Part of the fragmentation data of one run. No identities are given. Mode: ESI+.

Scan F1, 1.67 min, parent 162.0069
tall (50-100%): 139.9838, 162.0088, 97.9924, 144.9950, 127.0010. medium (15-50%): 125.9836, 99.9724, 122.0602, 143.9984.

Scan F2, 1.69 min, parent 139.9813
tall (50-100%): 139.9844. medium (15-50%): 116.9659, 82.0254, 116.0002, 127.9910, 120.0412, 102.9725, 80.9400, 112.0683, 126.0416, 121.9725, 129.0414, 94.0686. short (0-15%): 80.9525, 115.9702, 106.9730.

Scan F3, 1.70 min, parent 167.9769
tall (50-100%): 167.9771, 125.9850, 84.9585. medium (15-50%): 128.0225, 130.9933, 144.9598, 145.0022, 139.9858, 143.9984, 126.9629, 127.9618, 150.0101, 149.9712, 160.0343, 102.9705, 105.9576, 136.9020, 108.9977, 126.0037, 126.9489, 105.0284, 130.9637, 146.0335, 105.9739, 145.9638. short (0-15%): 108.9396.

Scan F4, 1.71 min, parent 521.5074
tall (50-100%): 498.4924, 432.9627, 454.9431, 115.0727, 422.8579, 422.9969, 489.4858. medium (15-50%): 466.3472, 259.0710, 432.6691, 206.9870, 208.9424, 453.9538, 119.0869, 381.0893, 405.0124, 465.1244, 466.1497, 507.5029, 369.9627, 507.9957, 498.9887, 95.0508, 285.8822, 292.9580, 340.9302, 472.4768, 437.8498, 364.9245, 399.1083, 227.9261, 477.2339, 500.5532, 463.1669, 292.8525, 410.8510.

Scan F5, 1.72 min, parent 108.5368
tall (50-100%): 87.0079, 98.5107, 87.5260.

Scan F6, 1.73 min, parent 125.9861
tall (50-100%): 84.9588. medium (15-50%): 115.0301, 116.9637, 84.9377. short (0-15%): 97.9589, 114.0279, 105.0427.

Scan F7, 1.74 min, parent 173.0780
tall (50-100%): 150.0129, 84.9597, 173.0791, 138.0489. medium (15-50%): 153.0128, 95.0837, 132.0021, 155.9709, 114.9831, 162.0072, 125.9859, 114.0937, 130.9660, 155.1080, 168.0293, 105.0305, 158.8995. short (0-15%): 115.0727.

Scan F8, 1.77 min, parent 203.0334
tall (50-100%): 97.9905, 162.0042, 88.9623, 103.9878, 115.9810, 169.9990, 175.1151, 163.0008. medium (15-50%): 131.9736, 193.1200, 132.0879, 100.0241, 179.9995, 143.9977, 159.8936, 166.9410, 127.0705, 144.9999. short (0-15%): 201.1846.

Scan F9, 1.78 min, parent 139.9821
tall (50-100%): 139.9824. medium (15-50%): 116.9678, 82.0253, 126.9637, 138.0256, 134.9457. short (0-15%): 113.9663, 121.9691, 84.9597, 102.9725, 101.9501.

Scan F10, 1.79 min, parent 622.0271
tall (50-100%): 622.0268. medium (15-50%): 395.9411, 226.9277, 450.0103, 589.0265, 477.9911, 528.7723, 331.9630, 370.3683, 486.9863, 338.8630, 517.3096, 426.8043, 87.0413, 544.0922, 612.5680, 192.0274, 270.0069, 233.0756, 244.9205, 352.6593, 528.4752, 181.0153, 293.9151, 557.0797, 580.5406, 312.9995, 498.7579, 576.0416, 285.9563, 311.1907, 560.0118, 269.9383. short (0-15%): 331.0833, 352.9506, 290.8859.

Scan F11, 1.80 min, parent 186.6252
tall (50-100%): 84.9633, 163.9439. medium (15-50%): 159.0650, 181.9715, 152.0430, 97.1009, 143.9955, 168.0113, 116.9637, 100.9669, 146.0311, 164.0355, 127.0885, 163.1125, 145.0022.

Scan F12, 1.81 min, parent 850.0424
tall (50-100%): 807.9982. medium (15-50%): 850.0518, 808.9889, 227.9261, 432.9503, 406.4060, 322.1224, 675.9752, 693.6884, 572.9202, 435.9008. short (0-15%): 216.0574, 289.9406, 349.0172, 490.6874, 656.2538, 800.3611, 228.9087, 348.1004, 758.9399, 461.9995, 466.8025, 360.9286, 475.0084, 548.4461, 678.5081, 542.7897, 693.4371, 391.9397, 655.9788, 233.0452, 431.9430, 450.9301, 583.8939, 175.9896, 232.9360.

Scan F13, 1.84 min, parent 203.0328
tall (50-100%): 143.9959. medium (15-50%): 150.9931, 180.1256, 180.0197, 149.9736, 139.9923, 84.9578, 178.9869, 179.9842, 102.0164, 162.0067, 184.1693, 167.9958, 160.9739, 162.9931, 186.9697, 161.8377. short (0-15%): 80.0677, 161.0874.

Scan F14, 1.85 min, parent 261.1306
tall (50-100%): 261.1306. medium (15-50%): 162.0072, 129.0527, 232.0114, 178.9987, 202.8631, 203.0264, 221.0393, 143.9935, 158.0811, 239.9335, 238.9183. short (0-15%): 256.9601, 237.0260, 160.9915, 205.0523, 181.0206, 130.0506, 161.9819, 207.7888, 233.1181, 244.9392.

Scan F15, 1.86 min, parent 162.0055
tall (50-100%): 139.9825, 143.9962. medium (15-50%): 160.0696, 138.9826, 140.0017, 139.0037, 144.9902, 121.9716, 125.9836, 147.8193, 135.1467. short (0-15%): 105.0325.

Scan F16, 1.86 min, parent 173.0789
tall (50-100%): 173.0793, 116.9959, 128.0193, 143.9960, 154.9446. medium (15-50%): 126.9495, 88.0104, 114.0916, 115.9617, 148.9721, 110.0101, 153.9439, 150.0101, 149.9371, 156.1373, 155.1005.

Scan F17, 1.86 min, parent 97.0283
tall (50-100%): 97.0735, 97.5108.

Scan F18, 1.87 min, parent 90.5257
tall (50-100%): 88.0223. medium (15-50%): 79.0180, 86.0203, 77.0072. short (0-15%): 87.0412.

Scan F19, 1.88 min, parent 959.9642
tall (50-100%): 959.9628, 834.0055. medium (15-50%): 420.0376, 957.9843, 616.4219, 793.0936, 679.0054, 888.7261, 522.0729, 922.0102, 870.5527, 227.9291, 545.9718, 776.4573, 855.0827, 632.8641, 756.0015, 481.8140, 402.1486, 757.3633, 903.0020, 301.0889, 455.9809, 618.4821, 606.8730. short (0-15%): 922.9945, 731.5320, 942.9067, 389.0010, 600.6395, 597.5300, 958.1080, 862.7916, 708.5920, 734.3256, 736.7628.

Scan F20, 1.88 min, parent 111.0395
tall (50-100%): 96.0122, 99.0155, 79.0179. short (0-15%): 97.0323.

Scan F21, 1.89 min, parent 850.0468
tall (50-100%): 808.0035, 850.0466, 675.9753, 517.8884. medium (15-50%): 808.1289, 340.9302, 543.9854, 470.7110, 270.8340, 632.0291, 844.3899, 431.9491, 749.5103, 808.9858, 359.9397, 471.9584, 584.9368, 256.9601, 248.9131, 299.9276, 612.9025, 344.9508, 472.1787, 411.9398, 672.6996, 726.6254, 339.8115, 346.0890, 579.0181, 809.9911, 595.0248, 744.1584, 339.9471, 389.9898, 707.9306, 811.5649.

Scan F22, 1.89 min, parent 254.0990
tall (50-100%): 221.0924, 239.1519, 86.0572, 222.1432, 93.9742, 212.0056, 251.0632, 170.9282, 157.0254, 87.0431, 172.0969, 212.8692, 183.1158, 190.9956, 212.0317, 215.0241. medium (15-50%): 187.8107, 214.0776, 210.1887, 239.1181. short (0-15%): 187.9224, 192.2451.

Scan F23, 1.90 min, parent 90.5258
tall (50-100%): 88.0228, 90.5254, 79.0199. medium (15-50%): 77.3671.

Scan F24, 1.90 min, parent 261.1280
tall (50-100%): 261.1293. medium (15-50%): 179.9709, 203.0316, 89.0617, 180.0156, 234.9218, 144.9735, 203.0728, 162.0040, 143.9933, 179.0014, 204.0287, 191.0259, 230.1498, 234.0298, 243.1130, 221.0436. short (0-15%): 207.0129.

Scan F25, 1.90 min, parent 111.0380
tall (50-100%): 99.0112, 79.0173, 88.0205, 109.0289, 99.0245, 80.0036, 97.0287.

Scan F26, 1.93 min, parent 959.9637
tall (50-100%): 251.1232, 959.9630, 649.5483, 501.7107, 507.4853, 599.7826. medium (15-50%): 840.6047, 957.9926, 338.9875, 544.6304, 952.0073, 533.7767, 740.1399, 503.9264, 810.9651, 941.0156, 587.8788, 616.8073, 673.8917, 922.0082, 366.8033, 886.3987, 914.0470, 517.9520, 856.6187, 786.9860, 565.6626, 469.9222, 578.1003, 711.3206, 593.8715, 662.9995, 837.3049, 820.1803, 872.2494, 591.0163.

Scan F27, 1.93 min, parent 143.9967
tall (50-100%): 84.9599, 126.9530. medium (15-50%): 98.0220, 101.9923, 101.9783, 102.0184, 131.9599, 143.9960, 125.9907, 120.0195, 140.9490, 140.9797, 122.0186, 101.9482.

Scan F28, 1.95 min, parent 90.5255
tall (50-100%): 88.0240. medium (15-50%): 90.5236, 76.5143, 88.5278, 85.5195, 79.0173, 86.0038. short (0-15%): 86.1827, 88.2810.

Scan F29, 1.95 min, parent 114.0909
tall (50-100%): 114.0916. short (0-15%): 85.8637.

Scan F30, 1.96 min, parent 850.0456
tall (50-100%): 808.0035. medium (15-50%): 850.0499, 808.9928, 441.1760, 775.4163, 319.9440, 413.2766, 631.0099, 676.0040, 604.4707, 763.1743, 493.7884, 552.4390, 654.6403, 305.0693, 704.7814, 232.9148, 695.9892, 682.7875, 248.9162, 451.9509, 176.0081, 540.8969, 638.7195. short (0-15%): 379.0312, 654.8438, 790.9619, 463.2782, 584.9561, 777.0226, 335.1948, 503.9485, 709.6086, 236.9464, 403.9608, 545.2474.

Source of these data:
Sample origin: Homo sapiens
Instrument: maXis (Bruker Daltonics maXis series)
Preparation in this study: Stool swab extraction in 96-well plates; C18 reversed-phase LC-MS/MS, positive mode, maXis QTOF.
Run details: material: human stool
Data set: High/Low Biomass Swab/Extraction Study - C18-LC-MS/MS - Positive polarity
